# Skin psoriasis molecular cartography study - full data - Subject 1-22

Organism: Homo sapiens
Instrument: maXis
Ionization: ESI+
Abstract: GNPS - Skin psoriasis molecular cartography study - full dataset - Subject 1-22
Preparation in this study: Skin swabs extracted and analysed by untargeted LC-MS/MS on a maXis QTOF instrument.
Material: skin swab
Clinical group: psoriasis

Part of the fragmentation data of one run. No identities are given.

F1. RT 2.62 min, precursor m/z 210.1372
BEGIN PEAKS
113.0587:12
164.0876:7
164.1002:8
165.1064:5
188.9811:7
193.0859:7
193.1321:21
195.1428:8
210.1356:100
END PEAKS

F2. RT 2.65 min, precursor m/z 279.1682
BEGIN PEAKS
120.0807:100
155.9745:11
216.1268:23
218.0460:22
233.1813:29
235.1864:12
238.1160:16
END PEAKS

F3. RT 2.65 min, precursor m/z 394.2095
BEGIN PEAKS
174.0070:27
185.1711:25
197.0772:41
213.1541:27
229.1358:44
257.1615:45
268.9427:43
295.1711:35
329.1520:27
354.0068:20
371.9721:36
394.2115:100
END PEAKS

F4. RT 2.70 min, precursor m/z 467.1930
BEGIN PEAKS
153.1369:4
195.0760:5
231.1328:4
235.1788:31
236.1894:7
303.0869:6
305.1764:4
325.2672:6
341.0939:6
369.0082:3
399.2135:3
403.1014:7
425.9198:4
428.0173:5
447.1449:3
467.1911:100
END PEAKS

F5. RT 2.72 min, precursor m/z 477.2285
BEGIN PEAKS
115.0390:4
133.0497:4
133.0844:4
149.0718:3
150.0755:3
159.1156:3
165.0915:3
172.9283:4
177.1115:6
239.1452:4
259.0758:3
261.1066:3
263.1139:4
269.0998:2
285.1077:2
287.0362:2
294.9732:4
295.1193:3
329.1755:3
333.0830:3
343.0281:3
367.0504:5
396.2365:3
456.0943:2
458.2686:3
459.2790:16
460.2839:18
477.2286:100
END PEAKS

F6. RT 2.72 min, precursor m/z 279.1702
BEGIN PEAKS
86.0973:88
120.0797:11
159.0073:28
166.0891:65
184.9787:19
191.0731:5
194.9787:24
218.0488:29
221.0757:24
231.1000:22
232.8783:21
233.1382:14
237.9302:26
252.1751:14
257.0644:18
260.1473:18
261.0439:9
275.0053:18
279.1732:100
END PEAKS

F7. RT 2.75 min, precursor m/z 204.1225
BEGIN PEAKS
158.1179:100
159.1222:16
186.1061:19
204.1202:50
END PEAKS

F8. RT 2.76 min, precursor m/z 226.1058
BEGIN PEAKS
99.0464:70
105.0680:58
113.0142:43
135.0499:55
139.0522:89
169.0899:40
169.9725:31
184.9813:60
187.0120:67
207.1333:100
209.1175:38
209.9754:36
222.0401:61
END PEAKS

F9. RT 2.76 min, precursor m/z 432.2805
BEGIN PEAKS
115.0413:6
133.0452:9
133.0892:54
135.0925:10
177.0922:9
177.1141:18
186.0589:8
209.1061:6
227.0882:6
255.1127:7
265.1612:10
275.1431:7
283.1718:8
287.9519:9
300.1173:7
345.1375:7
371.2339:6
383.7957:6
415.2513:100
416.2531:51
417.2628:5
419.4670:3
432.2854:78
END PEAKS

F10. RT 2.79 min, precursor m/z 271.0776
BEGIN PEAKS
95.0477:8
155.0675:7
190.1172:7
202.9965:8
211.1344:4
212.0762:6
213.1067:4
221.0515:4
225.0331:6
225.0841:7
226.1159:5
230.0703:2
255.1310:5
269.1963:6
271.0811:100
END PEAKS

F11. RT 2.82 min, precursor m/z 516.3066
BEGIN PEAKS
106.0504:12
139.0323:13
155.0653:10
163.0695:12
167.0684:12
173.0786:18
177.1144:23
250.0945:13
257.1365:12
267.1205:11
267.1543:15
271.0903:25
272.0807:13
285.1736:6
287.1451:12
288.1317:17
293.0536:6
308.1236:9
371.2416:9
489.1196:9
499.2716:100
500.2848:39
501.2837:5
END PEAKS

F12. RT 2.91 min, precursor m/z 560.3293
BEGIN PEAKS
111.0442:9
112.0463:10
117.0867:10
131.0668:7
133.0835:9
145.0872:9
151.0974:9
173.0761:13
181.0479:7
193.1035:8
219.1053:7
263.1382:12
279.0218:9
279.1430:9
287.1480:7
300.0529:11
305.1643:9
313.1833:7
331.1736:10
333.0917:9
345.1062:7
355.1288:6
426.0014:11
469.1543:6
487.2600:9
513.1163:8
543.2989:100
560.3302:67
END PEAKS

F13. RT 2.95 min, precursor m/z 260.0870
BEGIN PEAKS
154.9781:15
159.0016:7
165.1254:10
174.9900:19
196.9826:14
199.9971:22
207.1459:15
224.1337:16
243.1921:19
244.1270:15
256.9040:8
260.0865:100
END PEAKS

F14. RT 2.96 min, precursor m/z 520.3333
BEGIN PEAKS
89.0583:7
133.0800:11
176.0848:3
177.1096:8
179.1249:3
210.8364:3
219.0806:3
219.1038:4
219.1220:5
220.1246:4
221.1405:5
223.1524:3
243.9436:3
252.1564:3
286.1605:4
317.1152:3
327.2042:7
371.2034:3
416.2444:3
433.9619:6
459.2817:4
460.2838:3
480.8832:4
503.2644:5
503.3141:50
504.3237:8
505.3251:6
520.3388:100
END PEAKS

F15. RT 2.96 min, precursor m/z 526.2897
BEGIN PEAKS
151.0424:49
181.0556:100
182.0529:33
239.1279:45
246.9614:39
287.1614:19
294.1376:17
301.0670:44
343.1325:34
356.0788:53
380.0493:29
384.0636:41
398.1595:55
469.2697:25
483.2159:29
502.9868:47
523.9067:12
524.1633:42
END PEAKS

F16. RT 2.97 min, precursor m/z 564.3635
BEGIN PEAKS
87.0408:4
89.0589:12
133.0842:11
177.1119:12
179.1086:4
197.1354:4
221.1320:6
283.1753:7
291.9394:3
305.1248:5
321.0884:4
426.8571:4
441.2744:4
451.2039:3
459.2893:3
467.0707:4
480.4783:3
488.2262:3
504.2942:4
517.0392:5
532.3398:4
545.3034:5
547.3302:44
548.3431:10
549.3448:4
550.3434:3
562.1584:3
564.3605:100
END PEAKS

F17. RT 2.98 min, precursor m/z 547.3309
BEGIN PEAKS
89.0638:27
133.0841:100
135.1021:35
177.1085:94
198.0868:20
221.1449:32
231.9283:24
265.1837:26
268.1036:27
301.1211:20
303.9953:19
304.9857:25
309.1982:47
309.9644:19
314.9476:17
342.9182:19
345.1182:18
353.2184:20
386.7861:17
404.8281:18
415.2554:25
439.2265:23
508.9867:36
510.0221:18
517.4058:38
544.2544:20
545.2057:28
545.2697:22
END PEAKS

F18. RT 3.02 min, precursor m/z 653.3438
BEGIN PEAKS
249.1129:59
286.0017:57
307.1530:80
328.0366:57
334.0294:100
348.1774:54
356.1090:69
363.1841:64
389.0990:41
397.0750:29
406.1868:40
420.9999:34
453.0810:81
484.0436:57
506.1330:74
551.0897:60
611.2590:73
617.1063:53
618.1958:64
622.0699:56
632.2830:21
649.9176:71
END PEAKS

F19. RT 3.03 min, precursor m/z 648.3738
BEGIN PEAKS
95.0516:23
133.0887:28
157.0782:17
177.1094:16
178.1210:17
214.9973:10
239.1436:16
280.9764:20
303.1412:10
329.7114:7
332.0611:11
345.1816:22
369.1899:16
397.0713:9
405.1145:26
431.0624:13
443.1520:9
495.0071:8
506.0004:14
553.0432:18
580.9556:17
596.2801:18
631.3607:39
632.3564:31
638.2481:9
645.0033:12
645.2484:13
648.3729:100
END PEAKS

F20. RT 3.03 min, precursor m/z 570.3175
BEGIN PEAKS
218.0944:7
219.1276:5
249.1168:12
256.1359:5
267.1277:19
284.0386:6
291.0355:6
295.1555:5
326.1681:5
330.1385:5
333.0990:4
341.1213:3
345.1379:5
402.0219:4
466.1448:4
467.1563:3
522.1723:3
570.3145:100
END PEAKS

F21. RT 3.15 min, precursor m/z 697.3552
BEGIN PEAKS
125.0324:3
267.1496:3
271.1109:3
291.0405:4
291.0757:2
305.1754:2
320.0381:4
322.0483:4
323.1069:1
349.2282:2
364.1129:4
398.7794:2
438.0695:3
550.9140:2
622.0344:7
623.0162:2
634.0567:2
635.3741:2
635.5902:1
641.1166:3
664.2221:2
677.3839:5
678.3768:2
694.4008:4
697.3599:100
END PEAKS

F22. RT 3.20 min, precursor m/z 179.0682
BEGIN PEAKS
133.0647:12
146.0375:6
147.0459:19
161.0600:24
179.0691:100
END PEAKS

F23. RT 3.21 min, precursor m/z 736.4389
BEGIN PEAKS
133.0860:18
149.0763:8
177.1084:13
240.1463:12
261.1315:18
277.0699:5
287.1370:7
309.0283:10
319.1688:7
332.1873:10
350.1642:4
359.1371:8
366.9834:5
374.0582:5
381.0989:7
393.2203:7
394.1078:6
421.9143:9
459.1549:6
499.2541:8
505.2077:9
618.9849:8
679.4573:6
719.3068:6
719.4087:10
720.4084:15
734.2560:6
736.4376:100
END PEAKS

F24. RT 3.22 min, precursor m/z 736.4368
BEGIN PEAKS
95.0520:9
113.0598:10
115.0392:13
133.0895:36
161.1046:9
163.0683:8
165.0494:6
169.0392:9
177.1139:20
201.0394:6
233.0033:9
259.0854:7
283.1712:5
305.1678:6
327.1962:8
381.1255:7
395.1665:5
411.2197:5
419.2144:7
490.9890:5
492.0299:8
563.1200:4
566.8425:5
651.0540:10
662.8412:4
701.0898:4
719.4028:13
736.4310:100
END PEAKS

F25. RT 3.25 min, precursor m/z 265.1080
BEGIN PEAKS
101.0600:19
109.0677:10
110.1074:22
135.0788:16
157.0661:25
163.1091:22
167.0683:16
173.0606:52
190.0578:10
203.0781:16
205.0858:100
206.0928:22
209.1052:10
217.0844:29
231.1353:8
235.0942:14
263.2303:5
END PEAKS

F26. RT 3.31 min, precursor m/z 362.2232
BEGIN PEAKS
89.0578:29
113.0574:22
119.0457:13
133.0864:100
174.1233:12
175.0953:5
177.1119:67
178.1149:17
180.1106:13
182.9921:16
189.0271:12
219.1252:20
232.0803:14
237.1066:5
239.1450:10
255.0135:3
265.1654:14
266.1562:10
283.1804:13
283.8319:7
289.1364:5
309.1623:13
END PEAKS

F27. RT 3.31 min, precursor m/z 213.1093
BEGIN PEAKS
172.9646:11
177.0801:8
197.1221:9
213.1065:100
END PEAKS

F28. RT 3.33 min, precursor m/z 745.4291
BEGIN PEAKS
290.9308:24
295.1279:21
341.1522:31
343.1610:37
393.9764:26
395.9018:16
401.1284:24
417.2231:29
460.9706:39
477.9905:23
501.2189:23
522.8068:20
550.4671:34
573.0041:22
575.7350:20
587.9368:13
640.0745:22
643.9929:19
644.0312:43
644.5047:13
644.5583:13
687.1520:22
690.9038:22
707.0113:16
724.4383:14
743.3602:28
743.4670:16
745.4184:100
END PEAKS

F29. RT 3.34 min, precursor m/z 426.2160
BEGIN PEAKS
89.0592:36
133.0874:100
162.0576:28
173.0883:30
178.1098:28
181.0494:29
209.0719:39
217.1091:37
225.1403:25
232.0592:28
235.1321:25
237.1291:34
262.1353:27
263.9634:38
296.1476:38
305.1462:29
307.0719:23
313.1987:24
341.0668:38
343.0432:35
349.1786:27
363.1064:24
385.2475:31
387.0987:33
401.9831:38
419.2180:30
424.1931:23
426.2165:45
END PEAKS

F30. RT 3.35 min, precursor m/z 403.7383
BEGIN PEAKS
89.0598:100
112.0450:23
133.0855:95
140.9965:27
151.0937:45
165.0563:21
166.0605:25
166.0865:29
167.0767:31
177.0890:19
177.1154:65
188.1089:36
197.1136:40
199.1044:41
204.8852:26
215.0206:19
221.1398:25
223.0576:23
239.0083:33
240.1614:28
247.1073:27
254.1448:31
305.1503:19
349.1835:21
359.1932:18
361.3404:25
376.9145:20
401.1557:26
END PEAKS
